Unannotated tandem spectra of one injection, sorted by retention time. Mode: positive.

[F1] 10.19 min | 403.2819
Intense (> 50 %): [403.2798]
Moderate (15–50 %): [337.2080]
Faint (≤ 15 %): [401.3204; 401.2686; 392.2933; 390.7578; 361.1615; 355.1453; 252.1216; 199.0006]

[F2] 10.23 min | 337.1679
Intense (> 50 %): [337.1679]
Moderate (15–50 %): [189.0067]
Faint (≤ 15 %): [225.0417; 205.0198; 185.0094; 183.0293; 181.0515; 174.9910; 171.0315; 143.0027]

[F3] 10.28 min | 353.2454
Intense (> 50 %): [353.2444; 184.0737]
Moderate (15–50 %): [343.2833; 265.2745; 264.2701]
Faint (≤ 15 %): [343.7883; 256.2631; 239.2371; 186.0788; 124.9990]

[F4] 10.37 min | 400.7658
Intense (> 50 %): [389.2577; 184.0722]
Moderate (15–50 %): [390.7530; 390.2517; 389.7653; 387.7583; 380.2516; 373.2415; 371.2430; 337.2071]

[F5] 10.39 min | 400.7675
Intense (> 50 %): [389.2561; 184.0735]
Moderate (15–50 %): [390.7582; 390.2582; 389.7552; 388.2554; 380.2608; 371.2487; 337.2055; 125.0012]

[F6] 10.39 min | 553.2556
Intense (> 50 %): [553.2580]
Moderate (15–50 %): [536.9957; 184.0753]
Faint (≤ 15 %): [550.3931; 498.2222; 493.5005; 419.1908; 247.9282; 215.1180; 212.9783]

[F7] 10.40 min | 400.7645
Intense (> 50 %): [389.2618; 184.0738]
Moderate (15–50 %): [400.7682; 390.2581; 389.7619; 381.2561; 380.7589; 380.2543; 337.2020]
Faint (≤ 15 %): [371.2484]

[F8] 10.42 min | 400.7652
Intense (> 50 %): [389.7571; 389.2585; 184.0738]
Moderate (15–50 %): [399.2626; 390.7606; 390.2573; 388.2603; 371.2537; 337.1985; 258.0056]

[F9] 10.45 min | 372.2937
Intense (> 50 %): [372.2928]
Moderate (15–50 %): [264.2698]
Faint (≤ 15 %): [370.3618; 337.2568; 320.7147; 268.3012; 229.1884; 154.9435; 123.1211; 83.0875]

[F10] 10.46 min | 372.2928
Intense (> 50 %): [372.2944]
Moderate (15–50 %): [268.3013]
Faint (≤ 15 %): [306.3323; 283.2441; 261.1591; 216.9589; 172.9572; 91.0202; 87.0286; 83.0871]

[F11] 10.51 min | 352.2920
Intense (> 50 %): [264.2703; 184.0741]
Moderate (15–50 %): [343.2893]
Faint (≤ 15 %): [343.7851; 332.3063; 331.3016; 265.2758; 224.1714; 125.0006; 86.0969]

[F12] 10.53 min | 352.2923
Intense (> 50 %): [264.2687; 184.0736]
Moderate (15–50 %): [343.7902; 343.2870; 265.2721]
Faint (≤ 15 %): [239.2338; 185.0743; 124.9987; 86.0969; 83.0872]

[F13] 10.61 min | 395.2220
Intense (> 50 %): [372.2071; 367.1978; 349.1885; 174.9911]
Moderate (15–50 %): [369.1981; 331.1880; 313.1718; 191.0200; 189.0095; 177.0048]

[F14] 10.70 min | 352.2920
Intense (> 50 %): [264.2696; 184.0737]
Moderate (15–50 %): [343.7856; 343.2827]
Faint (≤ 15 %): [331.2982; 265.2729; 184.0411; 184.0115; 125.0047; 86.0994]

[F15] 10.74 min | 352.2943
Intense (> 50 %): [264.2701; 184.0759]
Moderate (15–50 %): [343.2834]
Faint (≤ 15 %): [343.7901; 331.3063; 265.2814; 215.0648; 185.0787; 166.0637; 125.0028]

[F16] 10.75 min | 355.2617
Intense (> 50 %): [355.2593]
Faint (≤ 15 %): [349.3176; 343.7894; 331.2983; 313.2927; 264.2668; 245.2328; 185.0744; 184.0750; 163.1138]

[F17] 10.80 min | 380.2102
Intense (> 50 %): [357.1929; 339.1848]
Moderate (15–50 %): [359.1831; 358.1983; 203.0272; 189.0052; 185.0123; 174.9898; 169.0163]
Faint (≤ 15 %): [340.1884]

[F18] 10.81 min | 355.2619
Intense (> 50 %): [355.2583]
Faint (≤ 15 %): [332.2982; 331.3041; 313.2883; 300.8709; 265.2684; 264.2598; 184.0732; 131.0899; 77.0170]

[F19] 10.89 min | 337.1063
Intense (> 50 %): [337.1062]
Moderate (15–50 %): [335.2152]
Faint (≤ 15 %): [320.3067; 313.8772; 282.2827; 264.8796; 253.2049; 217.1387; 209.0997; 117.9700]

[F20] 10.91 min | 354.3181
Intense (> 50 %): [184.0737]
Moderate (15–50 %): [354.3199; 343.7951; 343.2942; 331.3097; 264.2687]
Faint (≤ 15 %): [349.2994; 331.2720; 265.2694; 239.2426]

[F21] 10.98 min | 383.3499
Intense (> 50 %): [381.2971; 109.1017]
Moderate (15–50 %): [383.3475; 365.3475; 338.3466; 127.1116]
Faint (≤ 15 %): [376.7081; 303.3044; 202.9482; 162.0078]

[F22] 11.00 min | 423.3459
Intense (> 50 %): [423.3470]
Faint (≤ 15 %): [421.2936; 421.2422; 390.2660; 389.7596; 347.2098; 213.0886; 184.0751; 169.2041; 81.0724]

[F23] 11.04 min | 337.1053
Intense (> 50 %): [337.1092]
Moderate (15–50 %): [240.9146]
Faint (≤ 15 %): [294.8655; 262.2415; 256.8860; 251.1690; 222.8775; 214.8712; 176.9893; 165.0958]

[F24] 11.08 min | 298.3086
Intense (> 50 %): [256.2641]
Moderate (15–50 %): [298.3108]
Faint (≤ 15 %): [279.2330; 274.2763; 258.2672; 257.2665; 238.2494; 229.8644; 139.1147; 84.0822]

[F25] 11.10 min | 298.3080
Intense (> 50 %): [256.2652]
Moderate (15–50 %): [298.3099]
Faint (≤ 15 %): [258.2667; 257.2678; 256.9162; 238.2538; 233.8999; 203.8929; 126.0430; 125.0977]

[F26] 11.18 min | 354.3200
Intense (> 50 %): [354.3228; 343.2850; 331.3035; 264.2705; 184.0745]
Moderate (15–50 %): [332.3108; 313.2879; 239.2350; 147.0836; 85.1034]

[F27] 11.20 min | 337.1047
Intense (> 50 %): [337.1015]
Moderate (15–50 %): [335.2235]
Faint (≤ 15 %): [335.2970; 271.8871; 253.9300; 172.9904; 123.1197; 123.0428; 101.0033; 85.1037]

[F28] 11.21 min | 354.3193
Intense (> 50 %): [354.3210; 264.2706; 184.0756]
Moderate (15–50 %): [343.2854; 332.3092; 331.3066; 313.2973]
Faint (≤ 15 %): [344.2990; 185.0676; 118.0773]

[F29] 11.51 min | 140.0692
Intense (> 50 %): [140.0673]
Moderate (15–50 %): [118.9647]
Faint (≤ 15 %): [128.9633; 126.9706; 116.9731]

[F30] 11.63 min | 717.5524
Intense (> 50 %): [184.0743]
Moderate (15–50 %): [717.5591]
Faint (≤ 15 %): [576.5189; 575.5071; 233.1746; 186.1262; 185.0762; 175.1348; 124.9999; 117.0876]

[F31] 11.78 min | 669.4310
Intense (> 50 %): [669.4335]
Moderate (15–50 %): [667.4504; 666.9530]
Faint (≤ 15 %): [667.7772; 667.1107; 666.7740; 646.4224; 535.0104; 184.0757; 87.0454]

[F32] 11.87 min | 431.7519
Intense (> 50 %): [189.0091; 184.0732; 156.9949]
Moderate (15–50 %): [419.2606; 387.1668; 386.1698; 385.1664; 259.0976; 190.9982; 86.0968]

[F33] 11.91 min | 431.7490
Intense (> 50 %): [184.0742]
Moderate (15–50 %): [419.2621; 385.1684; 258.0049; 239.0316; 217.0249; 163.0132; 140.9888; 125.0015; 86.0972]

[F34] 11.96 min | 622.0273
Intense (> 50 %): [622.0296]
Moderate (15–50 %): [619.3677]
Faint (≤ 15 %): [620.3717; 618.4181; 477.9843; 329.2822; 286.8185; 261.9425; 204.1825; 117.0910]

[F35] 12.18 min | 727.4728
Intense (> 50 %): [727.4745; 685.4377]
Moderate (15–50 %): [725.4992; 724.9996; 686.4397]
Faint (≤ 15 %): [724.5291; 704.9675; 687.4427; 184.0722; 87.0450]

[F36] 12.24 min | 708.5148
Intense (> 50 %): [184.0748]
Moderate (15–50 %): [708.5147; 706.5330; 705.5931; 663.4548]
Faint (≤ 15 %): [607.3916; 551.3282; 496.2614; 495.2694; 185.0755]

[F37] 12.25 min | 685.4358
Intense (> 50 %): [685.4365]
Faint (≤ 15 %): [665.4605; 664.4518; 440.2017; 206.1457; 204.1603; 184.0732; 175.1325; 117.0918; 87.0433]

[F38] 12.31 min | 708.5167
Intense (> 50 %): [184.0741]
Moderate (15–50 %): [706.5380]
Faint (≤ 15 %): [705.5927; 664.4578; 663.4564; 607.3956; 551.3251; 495.2636; 439.2069; 185.0774]

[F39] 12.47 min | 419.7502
Intense (> 50 %): [361.1664; 184.0730; 86.0962]
Moderate (15–50 %): [419.7530; 225.0369; 181.0153; 174.9922; 167.0385; 166.9961; 155.9880]

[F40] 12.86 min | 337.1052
Intense (> 50 %): [337.1056]
Faint (≤ 15 %): [323.7385; 313.8700; 294.9217; 278.2588; 209.0806; 207.1377; 139.1143; 115.0750; 91.0562]

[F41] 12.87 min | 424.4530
Intense (> 50 %): [424.4516]
Faint (≤ 15 %): [422.4340; 390.7528; 356.8405; 352.6833; 344.1790; 225.9990; 185.0762; 166.0356; 85.0320]

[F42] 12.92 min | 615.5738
Intense (> 50 %): [612.4002; 611.8994; 393.3083; 87.0447]
Moderate (15–50 %): [570.7123; 519.0725; 349.2650; 330.2375; 273.1771; 247.8371]

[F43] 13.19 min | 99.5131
Intense (> 50 %): [97.0106]
Moderate (15–50 %): [98.0092; 88.0080]
Faint (≤ 15 %): [92.9502; 79.0000]

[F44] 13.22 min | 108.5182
Intense (> 50 %): [98.0156]
Moderate (15–50 %): [107.0159; 97.0108]

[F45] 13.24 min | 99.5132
Intense (> 50 %): [97.0110]
Moderate (15–50 %): [98.0092; 88.0051]
Faint (≤ 15 %): [92.9463; 91.1093; 89.0028; 88.0890; 87.8679; 84.9452]

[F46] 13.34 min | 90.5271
Intense (> 50 %): [88.0218; 88.0048]
Moderate (15–50 %): [87.0106; 79.0177; 78.9970]
Faint (≤ 15 %): [87.9768]

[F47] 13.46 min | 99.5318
Intense (> 50 %): [97.0286; 97.0111; 96.0092; 88.0234; 87.0045]
Moderate (15–50 %): [89.0091; 81.9630; 76.9333]
Faint (≤ 15 %): [90.9478]

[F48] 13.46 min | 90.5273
Intense (> 50 %): [88.0243]
Moderate (15–50 %): [87.0059]
Faint (≤ 15 %): [89.0169; 89.0016; 88.0777; 79.0200]

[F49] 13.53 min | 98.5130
Intense (> 50 %): [96.0109; 87.0047]
Faint (≤ 15 %): [95.9890; 88.0222; 87.9945]

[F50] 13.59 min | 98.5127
Intense (> 50 %): [96.0098; 87.0041]
Moderate (15–50 %): [95.0126]
Faint (≤ 15 %): [95.0322; 90.9488; 88.0057; 86.0087; 77.9976; 77.9367]

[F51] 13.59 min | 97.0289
Intense (> 50 %): [87.0041; 86.0088]
Moderate (15–50 %): [95.0323; 95.0105; 77.9991]
Faint (≤ 15 %): [78.9302]

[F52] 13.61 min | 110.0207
Intense (> 50 %): [96.0103; 87.0048]
Moderate (15–50 %): [99.0143]
Faint (≤ 15 %): [110.0215; 105.0153; 99.9479; 98.0130; 97.0084; 95.0120; 78.0010]

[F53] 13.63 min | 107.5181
Intense (> 50 %): [97.0204; 93.0213; 86.0069; 84.0162]
Moderate (15–50 %): [106.0008; 105.0152; 97.9506; 96.0107]

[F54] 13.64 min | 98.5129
Intense (> 50 %): [87.0046]
Moderate (15–50 %): [96.0095]
Faint (≤ 15 %): [97.0121; 95.0134; 92.8635; 89.0252; 88.0251; 86.0082; 82.9965]

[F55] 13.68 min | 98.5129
Intense (> 50 %): [96.0106; 87.0054]
Faint (≤ 15 %): [97.0111; 95.0132; 90.9482; 89.9642; 86.9696; 86.0085; 82.9977; 77.9970]

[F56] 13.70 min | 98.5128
Intense (> 50 %): [96.0104; 87.0050]
Faint (≤ 15 %): [97.0117; 95.0119; 90.9486; 90.0810; 88.0036; 86.0093; 82.9941; 77.9990]

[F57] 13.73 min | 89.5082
Intense (> 50 %): [87.0051]
Faint (≤ 15 %): [86.0062; 78.0018; 76.9996]

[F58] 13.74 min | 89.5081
Intense (> 50 %): [87.0050]
Faint (≤ 15 %): [87.0644; 86.0081; 77.9989]

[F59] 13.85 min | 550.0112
Intense (> 50 %): [526.9912]
Moderate (15–50 %): [538.5028; 527.4983; 133.9717; 115.9591]
Faint (≤ 15 %): [539.0025; 527.9955; 526.4942; 525.9995; 131.9719]

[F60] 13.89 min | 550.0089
Intense (> 50 %): [526.9924]
Moderate (15–50 %): [527.4950; 133.9697]
Faint (≤ 15 %): [538.5051; 537.9872; 527.9915; 526.0043; 238.9695; 131.9774; 115.9637]

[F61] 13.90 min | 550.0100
Intense (> 50 %): [526.9922]
Moderate (15–50 %): [538.5143; 115.9595]
Faint (≤ 15 %): [537.9975; 537.5063; 537.0065; 528.5117; 527.4966; 133.9747; 113.9662]

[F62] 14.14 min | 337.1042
Intense (> 50 %): [337.1048]
Moderate (15–50 %): [335.1669; 304.0392; 255.9695]
Faint (≤ 15 %): [319.3008; 298.9052; 282.9452; 228.8725; 199.8670; 193.9567]

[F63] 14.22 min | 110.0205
Intense (> 50 %): [96.0106; 87.0049]
Moderate (15–50 %): [99.0149]
Faint (≤ 15 %): [110.0200; 105.0146; 99.9498; 88.0262; 88.0068; 86.0051; 78.0015]

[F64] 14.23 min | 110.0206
Intense (> 50 %): [99.0145; 96.0099; 87.0047]
Moderate (15–50 %): [77.9995]
Faint (≤ 15 %): [108.0181; 98.0182; 97.0122; 88.0068; 86.0064; 82.9889]

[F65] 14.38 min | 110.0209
Intense (> 50 %): [99.0151; 87.0049]
Moderate (15–50 %): [96.0102]
Faint (≤ 15 %): [105.0146; 98.0166; 95.9900; 86.0081; 78.0007]

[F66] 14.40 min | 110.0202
Intense (> 50 %): [96.0103; 87.0047]
Moderate (15–50 %): [110.0188]
Faint (≤ 15 %): [106.0128; 105.0151; 99.0142; 97.0284; 90.9477; 87.1101; 77.9946]

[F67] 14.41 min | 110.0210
Intense (> 50 %): [99.0129; 96.0094; 87.0069]
Moderate (15–50 %): [88.9536]
Faint (≤ 15 %): [110.0204; 95.0095; 88.0253]

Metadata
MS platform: maXis
Run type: pooled QC
Title: CalTech murine model autism study
